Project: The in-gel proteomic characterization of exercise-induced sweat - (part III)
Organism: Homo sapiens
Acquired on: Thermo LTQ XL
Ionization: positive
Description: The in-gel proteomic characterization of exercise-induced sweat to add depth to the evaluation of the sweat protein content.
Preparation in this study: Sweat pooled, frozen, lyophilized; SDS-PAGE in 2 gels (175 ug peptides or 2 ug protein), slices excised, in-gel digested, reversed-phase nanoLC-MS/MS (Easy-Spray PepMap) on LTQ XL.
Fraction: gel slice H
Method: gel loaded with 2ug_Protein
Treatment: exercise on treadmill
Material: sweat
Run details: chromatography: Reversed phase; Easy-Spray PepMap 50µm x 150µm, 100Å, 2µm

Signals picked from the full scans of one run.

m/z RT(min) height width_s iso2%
357.146 60.31 8.1e3 33 -
531.142 60.31 2.7e3 33 -
607.174 60.31 2.6e3 41 -
395.258 60.31 2.0e3 41 -
818.584 60.31 9.1e2 41 -
409.291 60.31 7.7e2 100 -
372.099 60.44 8.7e3 32 -
373.097 60.44 7.5e3 32 -
407.336 60.44 2.2e3 65 -
1207.907 60.57 1.5e4 40 -
424.182 60.57 1.4e4 32 -
401.166 60.57 1.3e4 24 -
1079.749 60.57 1.1e4 32 -
383.155 60.57 1.1e4 40 -
406.172 60.57 1.0e4 24 -
387.150 60.57 8.0e3 49 -
410.166 60.57 7.0e3 24 -
447.198 60.57 6.8e3 24 -
1394.721 60.98 3.3e4 33 -
1109.976 60.98 3.2e4 33 -
1109.776 60.98 3.0e4 33 -
1110.376 60.98 2.8e4 33 -
1120.568 60.98 2.8e4 33 -
1109.576 60.98 2.2e4 33 -
1120.969 60.98 2.2e4 33 -
1390.220 60.98 2.1e4 33 -
878.434 60.98 1.9e4 33 -
929.816 60.98 1.6e4 41 -
1394.470 60.98 1.6e4 41 -
931.313 60.98 1.5e4 33 -
1143.092 60.98 1.3e4 33 -
1123.763 60.98 1.3e4 41 -
1107.575 60.98 1.2e4 25 -
1400.463 60.98 1.2e4 33 -
1123.566 60.98 1.2e4 33 -
1106.972 60.98 1.1e4 25 -
933.807 60.98 1.1e4 57 -
1120.171 60.98 1.1e4 33 -
779.366 60.98 9.2e3 33 -
1123.963 61.12 8.6e3 49 -
1107.780 61.12 4.1e3 57 -
463.170 61.12 3.3e3 41 -
1292.087 61.12 3.2e3 57 -
1127.575 61.12 2.9e3 49 -
430.199 61.12 2.7e3 34 -
371.162 61.25 6.2e3 49 -
922.479 61.25 3.4e3 41 -
367.992 61.53 3.2e3 99 -
394.300 61.53 2.6e3 93 -
413.265 61.74 3.1e3 93 -
393.297 61.82 9.0e3 94 -
1166.850 61.82 5.0e3 35 -
1166.601 61.82 4.3e3 41 -
1167.354 61.82 2.6e3 33 -
1521.881 61.82 1.3e3 22 -
1036.867 61.90 1.7e3 19 -
1037.089 61.99 4.6e3 24 -
1167.223 62.03 3.5e3 14 -
1333.111 62.03 3.1e3 29 -
1037.310 62.03 2.9e3 29 -
1036.976 62.09 3.4e3 29 -
1166.473 62.09 2.8e3 24 -
1037.536 62.13 3.6e3 11 -
476.999 62.44 7.0e2 40 -
818.213 62.55 9.2e2 61 -
355.054 62.55 7.0e2 31 -
376.899 62.60 1.3e3 54 -
682.227 62.60 7.6e2 57 -
476.380 62.62 9.5e2 63 -
654.139 62.62 7.4e2 17 -
395.350 62.62 5.7e2 40 -
433.888 62.65 8.5e2 72 -
409.439 62.69 5.4e2 12 -
1038.273 62.75 6.4e2 12 -
744.192 62.88 7.9e2 52 -
611.185 62.88 6.5e2 21 -
549.021 62.95 9.8e2 63 -
374.831 62.95 8.4e2 67 -
800.182 63.01 6.9e2 40 -
431.068 63.10 9.7e2 80 -
427.757 63.17 8.7e2 33 -
654.140 63.17 6.4e2 55 -
412.793 63.21 1.1e3 18 -
353.876 63.21 5.2e2 36 -
744.192 63.27 6.9e2 26 -
350.787 63.32 1.5e3 52 -
401.806 63.36 5.1e2 14 -
395.424 63.55 8.9e2 84 -
419.315 63.55 6.4e2 43 -
